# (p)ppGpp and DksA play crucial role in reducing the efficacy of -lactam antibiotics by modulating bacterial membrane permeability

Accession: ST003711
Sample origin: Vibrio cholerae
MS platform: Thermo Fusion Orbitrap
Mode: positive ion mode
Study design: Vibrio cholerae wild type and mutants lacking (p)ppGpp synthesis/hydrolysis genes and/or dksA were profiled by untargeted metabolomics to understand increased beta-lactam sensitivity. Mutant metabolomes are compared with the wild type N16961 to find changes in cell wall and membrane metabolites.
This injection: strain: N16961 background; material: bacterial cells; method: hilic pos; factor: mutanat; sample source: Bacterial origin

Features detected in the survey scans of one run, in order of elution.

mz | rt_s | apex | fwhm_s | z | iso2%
306.130 | 370 | 2.5e4 | 12 | - | -
362.999 | 370 | 2.3e4 | 11 | - | -
370.052 | 370 | 2.2e4 | 12 | - | -
230.150 | 370 | 2.1e4 | 9 | - | -
745.887 | 370 | 2.0e4 | 7 | - | -
449.117 | 370 | 1.9e4 | 9 | - | -
349.068 | 370 | 1.9e4 | 11 | - | -
210.977 | 370 | 1.9e4 | 12 | - | -
259.092 | 370 | 1.8e4 | 5 | - | -
342.166 | 370 | 1.4e4 | 7 | - | -
315.080 | 370 | 1.2e4 | 18 | - | -
347.025 | 370 | 1.0e4 | 7 | - | -
266.088 | 370 | 8.8e3 | 11 | - | -
325.223 | 372 | 7.5e4 | 9 | - | -
182.092 | 372 | 5.0e4 | 9 | - | -
285.119 | 372 | 3.6e4 | 12 | - | -
132.077 | 372 | 3.3e4 | 9 | - | -
716.264 | 372 | 3.0e4 | 7 | - | -
246.145 | 372 | 2.9e4 | 9 | - | -
129.066 | 372 | 2.8e4 | 11 | - | -
315.059 | 372 | 2.3e4 | 7 | - | -
345.250 | 372 | 2.0e4 | 7 | - | -
331.045 | 372 | 1.8e4 | 11 | - | -
887.127 | 372 | 1.7e4 | 9 | - | -
246.917 | 372 | 1.6e4 | 11 | - | -
284.160 | 372 | 1.5e4 | 14 | - | -
342.070 | 372 | 1.4e4 | 9 | - | -
132.066 | 372 | 1.3e4 | 9 | - | -
300.157 | 372 | 1.1e4 | 12 | - | -
464.081 | 372 | 1.0e4 | 9 | - | -
590.090 | 372 | 9.7e3 | 11 | - | -
436.170 | 372 | 8.5e3 | 7 | - | -
268.982 | 374 | 7.4e4 | 12 | - | -
275.135 | 374 | 6.3e4 | 9 | - | -
231.026 | 374 | 6.1e4 | 11 | - | -
219.098 | 374 | 5.8e4 | 9 | - | -
306.938 | 374 | 5.4e4 | 9 | - | -
213.016 | 374 | 4.6e4 | 9 | - | -
97.029 | 374 | 3.8e4 | 11 | - | -
288.203 | 374 | 3.3e4 | 7 | - | -
253.008 | 374 | 3.2e4 | 11 | - | -
248.053 | 374 | 3.0e4 | 11 | - | -
290.964 | 374 | 2.9e4 | 11 | - | -
302.207 | 374 | 2.9e4 | 7 | - | -
248.933 | 374 | 2.6e4 | 11 | - | -
186.076 | 374 | 2.5e4 | 11 | - | -
640.045 | 374 | 2.5e4 | 7 | - | -
536.957 | 374 | 2.3e4 | 7 | - | -
336.140 | 374 | 2.3e4 | 12 | - | -
535.188 | 374 | 2.1e4 | 7 | - | -
515.319 | 374 | 2.1e4 | 7 | - | -
522.071 | 374 | 1.8e4 | 16 | - | -
349.054 | 374 | 1.7e4 | 11 | - | -
232.959 | 374 | 1.6e4 | 7 | - | -
478.952 | 374 | 1.6e4 | 7 | - | -
710.352 | 374 | 1.4e4 | 9 | - | -
138.055 | 374 | 1.1e4 | 7 | - | -
76.039 | 374 | 1.1e4 | 9 | - | -
476.936 | 374 | 1.0e4 | 7 | - | -
390.163 | 374 | 9.6e3 | 7 | - | -
195.003 | 374 | 9.5e3 | 18 | - | -
270.181 | 376 | 7.5e4 | 9 | 1 | -
340.019 | 376 | 6.8e4 | 9 | - | -
150.113 | 376 | 4.7e4 | 9 | - | -
360.069 | 376 | 4.6e4 | 9 | - | -
437.216 | 376 | 3.4e4 | 7 | - | -
583.454 | 376 | 2.6e4 | 9 | - | -
566.968 | 376 | 2.6e4 | 7 | - | -
201.123 | 376 | 2.1e4 | 11 | - | -
424.292 | 376 | 1.9e4 | 7 | - | -
371.216 | 376 | 1.9e4 | 7 | - | -
664.231 | 376 | 1.9e4 | 9 | - | -
116.011 | 376 | 1.8e4 | 11 | - | -
227.114 | 376 | 1.7e4 | 7 | - | -
195.005 | 376 | 1.6e4 | 7 | - | -
248.032 | 376 | 1.4e4 | 27 | - | -
312.192 | 376 | 1.4e4 | 7 | - | -
292.114 | 376 | 1.4e4 | 11 | - | -
417.246 | 376 | 9.6e3 | 7 | - | -
229.011 | 376 | 9.4e3 | 14 | - | -
308.064 | 376 | 8.4e3 | 7 | - | -
205.082 | 376 | 8.1e3 | 11 | - | -
244.129 | 378 | 7.3e4 | 9 | - | -
109.029 | 378 | 6.5e4 | 12 | - | -
87.044 | 378 | 5.5e4 | 9 | - | -
112.051 | 378 | 5.0e4 | 11 | - | -
320.975 | 378 | 3.3e4 | 19 | - | -
428.037 | 378 | 3.2e4 | 23 | - | -
338.148 | 378 | 3.2e4 | 9 | - | -
86.060 | 378 | 3.0e4 | 9 | - | -
346.041 | 378 | 2.6e4 | 9 | - | -
203.139 | 378 | 2.2e4 | 12 | - | -
329.003 | 378 | 2.0e4 | 14 | - | -
529.012 | 378 | 2.0e4 | 9 | - | -
583.167 | 378 | 2.0e4 | 7 | - | -
203.114 | 378 | 1.8e4 | 9 | - | -
336.195 | 378 | 1.8e4 | 7 | - | -
126.091 | 378 | 1.8e4 | 18 | - | -
412.159 | 378 | 1.7e4 | 9 | - | -
322.125 | 378 | 1.7e4 | 7 | - | -
554.078 | 378 | 1.6e4 | 7 | - | -
428.072 | 378 | 1.5e4 | 7 | - | -
422.036 | 378 | 1.5e4 | 14 | - | -
101.071 | 378 | 1.2e4 | 11 | - | -
408.090 | 378 | 1.2e4 | 14 | - | -
361.245 | 378 | 9.9e3 | 12 | - | -
246.037 | 378 | 8.0e3 | 21 | - | -
249.145 | 378 | 6.5e3 | 9 | - | -
433.242 | 378 | 5.9e3 | 44 | - | -
470.370 | 379 | 5.8e4 | 9 | 1 | -
336.949 | 379 | 5.6e4 | 18 | - | -
402.021 | 379 | 4.5e4 | 9 | - | -
273.037 | 379 | 4.3e4 | 11 | - | -
226.155 | 379 | 4.3e4 | 9 | - | -
263.160 | 379 | 4.1e4 | 12 | - | -
584.089 | 379 | 4.0e4 | 9 | - | -
174.087 | 379 | 3.6e4 | 27 | - | -
596.979 | 379 | 2.7e4 | 12 | - | -
551.195 | 379 | 2.7e4 | 9 | - | -
219.005 | 379 | 2.3e4 | 9 | - | -
237.016 | 379 | 1.9e4 | 7 | - | -
624.095 | 379 | 1.9e4 | 9 | - | -
230.114 | 379 | 1.9e4 | 11 | - | -
581.005 | 379 | 1.6e4 | 11 | - | -
503.056 | 379 | 1.6e4 | 7 | - | -
145.050 | 379 | 1.5e4 | 12 | - | -
491.056 | 379 | 1.4e4 | 12 | - | -
256.166 | 379 | 1.4e4 | 7 | - | -
301.151 | 379 | 1.3e4 | 11 | - | -
622.045 | 379 | 1.3e4 | 7 | - | -
311.208 | 379 | 1.2e4 | 9 | - | -
433.051 | 379 | 1.2e4 | 9 | - | -
386.047 | 379 | 1.0e4 | 11 | - | -
171.113 | 379 | 9.2e3 | 18 | - | -
452.165 | 379 | 8.4e3 | 9 | - | -
647.123 | 379 | 8.2e3 | 9 | - | -
314.171 | 379 | 6.8e3 | 9 | - | -
207.005 | 381 | 7.0e4 | 12 | - | -
293.098 | 381 | 5.2e4 | 7 | - | -
106.050 | 381 | 5.1e4 | 9 | - | -
559.023 | 381 | 4.8e4 | 11 | - | -
227.139 | 381 | 3.9e4 | 9 | - | -
434.926 | 381 | 3.8e4 | 16 | - | -
258.110 | 381 | 3.6e4 | 7 | - | -
393.091 | 381 | 3.0e4 | 7 | - | -
543.049 | 381 | 2.5e4 | 11 | - | -
223.083 | 381 | 2.4e4 | 11 | - | -
366.080 | 381 | 2.1e4 | 7 | - | -
260.197 | 381 | 2.1e4 | 7 | - | -
460.251 | 381 | 2.0e4 | 7 | - | -
351.059 | 381 | 2.0e4 | 9 | - | -
600.310 | 381 | 1.8e4 | 7 | 2 | -
87.055 | 381 | 1.7e4 | 7 | - | -
128.071 | 381 | 1.5e4 | 11 | - | -
152.057 | 381 | 1.5e4 | 11 | - | -
297.217 | 381 | 1.4e4 | 14 | - | -
651.115 | 381 | 1.4e4 | 9 | - | -
349.137 | 381 | 1.2e4 | 11 | - | -
157.097 | 381 | 1.2e4 | 18 | - | -
609.167 | 381 | 1.2e4 | 11 | - | -
129.102 | 381 | 1.0e4 | 16 | - | -
259.021 | 381 | 9.6e3 | 27 | - | -
318.121 | 381 | 8.1e3 | 27 | - | -
338.947 | 381 | 7.7e3 | 16 | - | -
313.030 | 381 | 7.6e3 | 11 | - | -
100.112 | 381 | 6.1e3 | 42 | - | -
652.862 | 381 | 5.9e3 | 12 | - | -
420.994 | 381 | 5.9e3 | 14 | - | -
498.075 | 383 | 4.6e4 | 7 | - | -
168.077 | 383 | 4.2e4 | 12 | - | -
159.076 | 383 | 4.0e4 | 7 | - | -
304.163 | 383 | 3.2e4 | 9 | - | -
552.005 | 383 | 2.5e4 | 9 | - | -
260.053 | 383 | 2.2e4 | 14 | - | -
403.230 | 383 | 2.2e4 | 14 | - | -
205.118 | 383 | 2.1e4 | 11 | - | -
377.208 | 383 | 1.6e4 | 7 | - | -
487.219 | 383 | 1.6e4 | 18 | - | -
128.107 | 383 | 1.6e4 | 7 | - | -
536.031 | 383 | 1.5e4 | 7 | - | -
324.167 | 383 | 1.4e4 | 7 | - | -
389.240 | 383 | 1.0e4 | 7 | - | -
221.170 | 383 | 9.6e3 | 9 | - | -
585.336 | 383 | 7.5e3 | 9 | - | -
131.082 | 383 | 6.7e3 | 37 | - | -
367.238 | 383 | 6.5e3 | 42 | - | -
589.034 | 383 | 6.5e3 | 7 | - | -
125.107 | 383 | 5.5e3 | 42 | - | -
110.071 | 385 | 6.3e4 | 11 | - | -
291.975 | 385 | 4.7e4 | 9 | - | -
375.235 | 385 | 3.1e4 | 7 | - | -
418.952 | 385 | 2.6e4 | 16 | - | -
276.001 | 385 | 2.3e4 | 9 | - | -
671.852 | 385 | 2.2e4 | 7 | - | -
108.056 | 385 | 2.0e4 | 16 | - | -
389.952 | 385 | 1.9e4 | 7 | - | -
291.048 | 385 | 1.8e4 | 12 | - | -
343.127 | 385 | 1.7e4 | 9 | - | -
169.097 | 385 | 1.1e4 | 20 | - | -
373.978 | 385 | 1.1e4 | 9 | - | -
